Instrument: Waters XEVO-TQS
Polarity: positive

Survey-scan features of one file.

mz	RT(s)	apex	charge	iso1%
158.726	463	4.4e6	-	-
133.814	463	4.1e6	-	-
344.875	463	3.6e6	-	-
268.933	463	3.6e6	-	-
146.750	463	3.6e6	-	-
198.686	463	3.2e6	-	-
128.498	463	3.0e6	-	-
216.872	464	5.0e6	-	-
182.868	464	4.4e6	-	-
158.597	464	4.0e6	-	-
181.523	464	3.9e6	-	-
183.060	465	5.2e6	-	-
165.962	465	4.8e6	-	-
122.286	465	3.9e6	-	-
121.646	465	3.7e6	-	-
189.016	466	5.6e6	-	-
156.484	466	5.6e6	-	-
121.070	466	4.9e6	-	-
165.898	466	4.8e6	-	-
156.420	466	3.9e6	-	-
134.070	466	3.4e6	-	-
176.913	466	3.0e6	-	-
121.774	467	4.2e6	-	-
121.966	467	3.4e6	-	-
165.770	468	5.5e6	-	-
98.591	469	4.2e6	-	-
161.095	469	4.0e6	-	-
120.621	469	4.0e6	-	-
199.134	469	3.7e6	-	-
577.804	470	4.6e6	-	-
55.745	470	4.1e6	-	-
115.946	470	3.8e6	-	-
145.341	470	3.4e6	-	-
183.701	471	4.4e6	-	-
56.257	471	4.2e6	-	-
344.939	471	3.8e6	-	-
158.149	471	3.8e6	-	-
140.474	471	3.8e6	-	-
158.469	471	3.8e6	-	-
143.164	471	3.7e6	-	-
158.661	472	4.2e6	-	-
159.238	472	3.7e6	-	-
133.942	472	3.6e6	-	-
117.547	472	3.5e6	-	-
99.935	472	3.4e6	-	-
606.230	472	3.3e6	-	-
153.154	473	4.5e6	-	-
217.256	473	4.2e6	-	-
327.458	473	3.7e6	-	-
134.006	473	3.7e6	-	-
267.652	474	5.1e6	-	-
183.252	474	4.8e6	-	-
189.464	474	4.7e6	-	-
166.987	474	4.3e6	-	-
133.686	474	3.8e6	-	-
153.218	474	3.8e6	-	-
167.115	475	5.7e6	-	-
183.124	475	4.7e6	-	-
183.188	475	4.5e6	-	-
166.282	475	4.3e6	-	-
122.158	475	4.3e6	-	-
55.616	475	4.0e6	-	-
177.041	475	3.7e6	-	-
121.902	475	3.5e6	-	-
216.872	475	3.4e6	-	-
159.302	475	3.3e6	-	-
227.566	475	3.3e6	-	-
455.132	476	5.3e6	-	-
455.004	476	5.0e6	-	-
455.324	476	4.9e6	-	-
239.925	476	4.3e6	-	-
158.854	476	4.3e6	-	-
183.637	477	5.1e6	-	-
198.942	477	4.3e6	-	-
116.074	477	3.9e6	-	-
121.838	477	3.3e6	-	-
171.021	477	3.0e6	-	-
157.317	478	5.3e6	-	-
217.192	478	3.4e6	-	-
223.212	479	4.3e6	-	-
122.030	479	4.2e6	-	-
160.967	479	4.1e6	-	-
98.462	479	3.3e6	-	-
623.580	480	5.0e6	-	-
240.309	480	4.9e6	-	-
240.053	480	4.8e6	-	-
239.861	481	4.7e6	-	-
240.245	481	4.6e6	-	-
240.117	481	4.5e6	-	-
209.060	481	4.4e6	-	-
121.005	481	4.3e6	-	-
315.164	481	3.1e6	-	-
269.445	482	5.2e6	-	-
240.181	482	4.7e6	-	-
182.996	482	4.5e6	-	-
223.276	482	4.0e6	-	-
239.733	482	3.4e6	-	-
165.834	483	4.8e6	-	-
189.400	483	4.4e6	-	-
239.989	483	4.4e6	-	-
610.071	483	4.1e6	-	-
216.936	484	4.3e6	-	-
181.459	485	5.8e6	-	-
278.730	485	5.3e6	-	-
173.519	485	5.1e6	-	-
98.014	485	3.4e6	-	-
327.522	486	4.0e6	-	-
142.908	487	5.3e6	-	-
149.312	487	4.9e6	-	-
182.612	487	4.0e6	-	-
240.437	487	3.9e6	-	-
116.138	487	3.5e6	-	-
158.726	488	4.1e6	-	-
159.174	488	3.9e6	-	-
176.849	489	4.4e6	-	-
315.356	489	4.1e6	-	-
199.006	489	3.6e6	-	-
195.035	489	3.3e6	-	-
176.977	490	5.6e6	-	-
149.248	490	5.6e6	-	-
188.824	490	5.2e6	-	-
177.297	490	4.6e6	-	-
157.701	490	4.2e6	-	-
199.134	490	3.4e6	-	-
161.031	490	3.3e6	-	-
121.838	491	4.6e6	-	-
158.661	491	4.1e6	-	-
149.184	492	5.9e6	-	-
176.785	492	4.5e6	-	-
194.971	492	4.2e6	-	-
121.774	492	3.2e6	-	-
148.607	493	5.7e6	-	-
184.021	493	4.6e6	-	-
158.918	493	4.3e6	-	-
165.898	493	3.7e6	-	-
120.685	494	5.4e6	-	-
176.721	494	5.4e6	-	-
188.888	494	5.1e6	-	-
189.208	494	4.6e6	-	-
133.878	494	4.3e6	-	-
134.070	494	4.2e6	-	-
121.902	494	3.8e6	-	-
122.158	494	3.8e6	-	-
183.252	494	3.6e6	-	-
177.361	494	3.5e6	-	-
184.213	495	4.7e6	-	-
148.543	495	4.6e6	-	-
198.750	495	3.7e6	-	-
710.393	496	5.8e6	-	-
710.073	496	5.7e6	-	-
209.124	496	4.0e6	-	-
158.597	497	4.1e6	-	-
157.957	497	3.5e6	-	-
195.228	497	3.4e6	-	-
143.100	497	3.4e6	-	-
188.952	498	5.0e6	-	-
610.647	498	4.6e6	-	-
199.070	498	4.1e6	-	-
315.485	498	3.6e6	-	-
268.869	499	5.5e6	-	-
165.770	499	3.8e6	-	-
59.395	500	5.3e6	-	-
167.243	500	5.2e6	-	-
152.834	500	4.2e6	-	-
166.090	500	3.9e6	-	-
250.875	500	3.5e6	-	-
165.642	500	3.4e6	-	-
110.631	501	5.8e6	-	-
153.090	501	4.6e6	-	-
250.811	501	4.1e6	-	-
269.573	501	4.1e6	-	-
216.808	501	3.9e6	-	-
157.829	501	3.6e6	-	-
116.010	501	3.2e6	-	-
152.962	502	5.7e6	-	-
153.346	502	4.6e6	-	-
152.706	502	4.5e6	-	-
182.740	502	4.4e6	-	-
228.206	502	3.8e6	-	-
55.616	502	3.8e6	-	-
153.218	502	3.7e6	-	-
143.164	502	3.6e6	-	-
142.972	502	3.3e6	-	-
158.021	503	4.2e6	-	-
158.213	503	3.7e6	-	-
251.131	503	3.7e6	-	-
217.064	503	3.5e6	-	-
200.030	504	3.8e6	-	-
314.780	504	3.7e6	-	-
268.933	505	6.0e6	-	-
269.061	505	5.8e6	-	-
111.079	505	5.6e6	-	-
159.110	505	4.8e6	-	-
152.898	505	4.7e6	-	-
159.238	505	4.3e6	-	-
183.765	505	4.3e6	-	-
166.218	505	4.1e6	-	-
189.336	506	5.6e6	-	-
153.154	506	5.3e6	-	-
55.809	506	5.1e6	-	-
199.134	506	4.1e6	-	-
189.400	506	3.3e6	-	-
217.192	507	5.2e6	-	-
184.341	507	4.8e6	-	-
217.256	507	3.8e6	-	-
177.233	508	4.7e6	-	-
122.222	508	4.4e6	-	-
227.886	508	4.0e6	-	-
121.710	508	4.0e6	-	-
157.957	508	4.0e6	-	-
330.660	509	4.5e6	-	-
122.030	509	4.1e6	-	-
140.474	509	3.3e6	-	-
267.652	510	5.5e6	-	-
143.036	510	4.2e6	-	-
121.838	510	3.6e6	-	-
269.381	511	5.2e6	-	-
158.854	511	4.8e6	-	-
98.526	512	5.8e6	-	-
166.794	512	5.2e6	-	-
134.198	512	4.5e6	-	-
217.320	512	4.1e6	-	-
176.721	512	3.5e6	-	-
166.859	513	5.0e6	-	-
99.295	513	4.6e6	-	-
165.514	514	4.4e6	-	-
199.006	514	4.4e6	-	-
252.796	514	4.2e6	-	-
122.158	514	4.1e6	-	-
166.666	514	4.0e6	-	-
327.586	514	3.5e6	-	-
183.124	514	3.4e6	-	-
111.271	515	6.0e6	-	-
278.666	515	5.4e6	-	-
139.321	515	4.3e6	-	-
297.235	515	3.9e6	-	-
331.172	516	6.0e6	-	-
330.916	516	5.6e6	-	-
159.046	516	4.4e6	-	-
199.070	516	4.0e6	-	-
145.277	517	5.2e6	-	-
133.814	517	5.1e6	-	-
144.445	517	5.0e6	-	-
279.498	517	4.6e6	-	-
314.716	517	4.3e6	-	-
134.006	517	4.2e6	-	-
330.596	517	3.9e6	-	-
161.095	517	3.9e6	-	-
331.108	518	6.0e6	-	-
184.085	518	5.5e6	-	-
250.939	518	4.7e6	-	-
453.339	518	4.3e6	-	-
251.195	518	4.2e6	-	-
148.543	519	5.9e6	-	-
268.997	519	5.6e6	-	-
269.509	519	5.6e6	-	-
184.149	519	5.1e6	-	-
453.275	519	4.5e6	-	-
453.403	519	3.9e6	-	-
148.863	520	6.0e6	-	-
127.602	520	5.2e6	-	-
250.875	520	4.5e6	-	-
149.312	520	4.2e6	-	-
149.376	520	3.8e6	-	-
331.236	521	5.9e6	-	-
158.790	521	4.1e6	-	-
188.952	521	4.0e6	-	-
165.770	522	5.4e6	-	-
184.277	522	4.1e6	-	-
281.163	522	4.0e6	-	-
134.070	522	4.0e6	-	-
328.419	522	4.0e6	-	-
130.356	522	3.7e6	-	-
129.779	522	3.6e6	-	-
148.607	523	4.9e6	-	-
165.898	523	4.5e6	-	-
165.962	524	5.0e6	-	-
161.031	524	4.9e6	-	-
163.208	524	4.0e6	-	-
180.435	525	5.0e6	-	-
345.707	525	4.1e6	-	-
133.942	525	4.1e6	-	-
147.006	525	3.9e6	-	-
166.090	526	4.6e6	-	-
253.116	526	4.3e6	-	-
269.445	526	4.3e6	-	-
161.159	527	5.0e6	-	-
252.796	527	4.2e6	-	-
645.668	527	4.2e6	-	-
251.131	528	5.2e6	-	-
227.566	528	4.9e6	-	-
120.557	528	3.3e6	-	-
252.924	529	5.6e6	-	-
183.893	529	5.3e6	-	-
603.669	529	5.1e6	-	-
117.547	529	5.0e6	-	-
228.335	529	4.0e6	-	-
189.208	529	3.9e6	-	-
159.110	529	3.8e6	-	-
250.875	530	5.3e6	-	-
162.888	530	4.3e6	-	-
227.630	530	4.1e6	-	-
133.878	530	4.0e6	-	-
130.035	530	3.9e6	-	-
162.760	530	3.7e6	-	-
176.785	531	5.5e6	-	-
166.218	531	5.2e6	-	-
610.775	531	5.2e6	-	-
160.967	531	4.9e6	-	-
161.095	531	4.7e6	-	-
110.887	532	5.3e6	-	-
188.952	532	3.6e6	-	-
251.067	533	5.9e6	-	-
111.207	533	5.8e6	-	-
111.335	533	4.9e6	-	-
176.721	533	4.9e6	-	-
111.015	533	4.8e6	-	-
167.371	533	4.0e6	-	-
607.126	534	5.5e6	-	-
279.498	534	5.5e6	-	-
158.918	534	5.4e6	-	-
327.586	534	4.8e6	-	-
281.355	534	4.7e6	-	-
110.823	535	5.2e6	-	-
110.951	535	5.2e6	-	-
183.829	535	4.6e6	-	-
326.434	535	3.9e6	-	-
281.035	536	4.3e6	-	-
177.297	537	5.9e6	-	-
217.128	537	5.7e6	-	-
177.233	537	5.7e6	-	-
145.277	537	5.2e6	-	-
128.434	537	5.1e6	-	-
134.134	537	5.1e6	-	-
344.683	537	4.8e6	-	-
253.244	537	4.4e6	-	-
269.445	537	4.2e6	-	-
558.597	537	4.2e6	-	-
120.557	538	4.9e6	-	-
268.997	538	4.9e6	-	-
252.988	538	4.3e6	-	-
166.026	538	4.2e6	-	-
295.442	538	3.9e6	-	-
133.750	538	3.9e6	-	-
55.681	539	4.6e6	-	-
159.046	539	4.4e6	-	-
122.222	539	4.2e6	-	-
177.361	540	5.8e6	-	-
161.159	540	4.9e6	-	-
134.198	540	4.9e6	-	-
281.227	540	4.6e6	-	-
55.809	541	5.6e6	-	-
330.660	541	5.2e6	-	-
330.596	542	5.8e6	-	-
330.724	542	5.6e6	-	-
280.971	542	4.9e6	-	-
268.933	542	4.0e6	-	-
610.711	543	6.0e6	-	-
330.852	543	5.7e6	-	-
158.918	543	5.6e6	-	-
330.788	543	5.6e6	-	-
271.942	543	5.0e6	-	-
263.234	543	4.5e6	-	-
295.122	543	4.4e6	-	-
268.869	544	5.0e6	-	-
250.875	544	4.5e6	-	-
558.404	544	4.4e6	-	-
156.484	545	5.3e6	-	-
603.669	545	5.0e6	-	-
184.213	545	4.8e6	-	-
269.189	546	5.4e6	-	-
149.184	546	5.2e6	-	-
209.636	546	5.1e6	-	-
149.120	546	4.9e6	-	-
251.003	546	4.4e6	-	-
269.317	547	5.0e6	-	-
98.462	547	4.6e6	-	-
645.796	547	4.5e6	-	-
251.131	547	4.4e6	-	-
182.420	548	5.5e6	-	-
330.532	548	5.3e6	-	-
148.735	548	5.2e6	-	-
148.927	548	5.1e6	-	-
328.419	548	5.0e6	-	-
199.198	548	4.0e6	-	-
252.924	548	4.0e6	-	-
148.607	549	4.6e6	-	-
122.286	549	4.5e6	-	-
238.964	549	4.1e6	-	-
120.621	550	5.7e6	-	-
345.707	551	5.8e6	-	-
606.934	551	5.3e6	-	-
133.942	551	4.8e6	-	-
149.504	551	4.6e6	-	-
134.134	551	4.5e6	-	-
121.966	551	3.9e6	-	-
314.716	552	5.7e6	-	-
217.256	552	5.5e6	-	-
110.759	552	5.1e6	-	-
251.195	552	4.5e6	-	-
